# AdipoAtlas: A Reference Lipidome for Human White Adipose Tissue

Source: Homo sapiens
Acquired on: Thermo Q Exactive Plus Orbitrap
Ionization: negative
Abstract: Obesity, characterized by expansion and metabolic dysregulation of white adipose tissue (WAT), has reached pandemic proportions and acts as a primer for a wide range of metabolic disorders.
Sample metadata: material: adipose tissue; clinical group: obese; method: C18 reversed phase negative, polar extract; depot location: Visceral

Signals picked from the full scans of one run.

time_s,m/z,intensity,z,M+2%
1175,665.536,2.0e5,1,12
1175,639.520,2.0e5,1,8
1175,631.488,4.5e4,1,-
1176,243.947,4.2e4,-,-
1176,158.975,6.2e5,-,-
1176,226.966,5.7e5,-,-
1176,709.542,2.2e5,1,-
1176,160.976,1.7e5,-,-
1176,650.572,9.9e4,1,12
1176,712.552,7.2e4,1,-
1176,708.546,5.5e4,-,-
1177,304.914,9.3e4,-,-
1177,766.539,5.3e4,1,-
1177,101.934,4.9e4,-,-
1177,677.591,4.2e4,-,-
1178,115.920,4.7e5,-,-
1178,683.527,4.4e5,1,10
1178,100.933,2.9e5,-,-
1178,293.176,1.1e5,1,-
1178,682.531,1.1e5,-,-
1178,872.683,5.4e4,-,-
1178,265.148,4.6e4,-,-
1178,158.978,1.1e6,-,-
1178,228.963,8.5e4,-,-
1178,906.634,4.8e4,1,-
1179,227.967,7.9e4,-,-
1179,658.518,7.0e4,-,-
1179,629.491,1.3e5,1,-
1179,668.546,4.7e4,1,-
1179,296.951,4.2e4,-,-
1180,139.007,3.3e5,-,-
1180,116.921,6.0e4,-,-
1180,527.446,2.2e5,1,-
1180,596.562,1.2e5,-,-
1180,288.936,6.8e4,-,-
1181,1178.777,5.2e4,-,-
1182,249.964,7.4e4,-,-
1182,508.876,6.0e4,-,-
1182,372.901,5.8e4,-,-
1182,804.591,5.1e4,1,-
1182,294.953,2.8e5,1,-
1182,514.893,2.3e5,1,-
1182,129.976,1.5e5,-,-
1182,254.917,1.4e5,-,-
1182,657.513,8.1e4,-,-
1182,240.928,6.1e4,-,-
1182,390.891,5.6e4,-,-
1182,400.909,5.4e4,-,-
1182,402.884,5.0e4,-,-
1182,364.938,4.8e4,-,-
1182,424.911,4.3e4,-,-
1183,378.918,6.0e5,-,-
1183,440.888,7.1e4,-,-
1183,458.879,4.4e4,-,-
1183,384.935,6.2e5,1,-
1183,452.922,4.8e5,1,4
1183,446.905,3.3e5,1,-
1183,362.941,2.9e5,-,-
1183,612.549,2.8e5,1,29
1183,520.910,2.7e5,1,-
1183,238.931,1.8e5,-,-
1183,582.880,1.4e5,1,-
1183,322.904,1.1e5,-,-
1183,674.609,9.3e4,1,-
1183,639.567,8.8e4,1,-
1183,650.868,7.6e4,-,-
1183,468.896,6.3e4,-,-
1183,332.922,6.1e4,-,-
1183,308.916,6.0e4,-,-
1183,805.644,6.0e4,-,-
1183,300.902,4.9e4,-,-
1183,576.863,4.8e4,-,-
1184,306.919,1.9e5,-,-
1184,104.954,1.1e5,-,-
1184,134.865,1.1e6,-,-
1184,588.897,1.5e5,-,-
1184,430.928,7.1e4,1,-
1184,510.881,5.5e4,-,-
1184,578.868,4.3e4,-,-
1185,442.893,1.0e5,-,-
1185,232.914,5.0e4,-,-
1185,368.889,6.6e4,-,-
1185,656.885,5.3e4,-,-
1186,374.906,1.2e5,-,-
1186,102.902,8.2e4,-,-
1186,170.944,4.7e4,-,-
1186,436.877,4.1e4,-,-
1188,100.905,1.9e5,-,-
1189,817.643,3.8e5,1,13
1189,654.559,1.4e5,-,-
1189,1263.829,1.1e5,1,32
1189,885.631,8.8e4,-,-
1189,1007.699,6.2e4,1,-
1190,666.595,7.5e4,-,-
1191,664.588,6.9e5,-,-
1191,1153.703,4.3e4,-,-
1192,1006.696,8.9e4,-,-
1192,932.522,6.4e4,1,23
1192,886.634,4.5e4,-,-
1193,1016.724,8.5e5,1,22
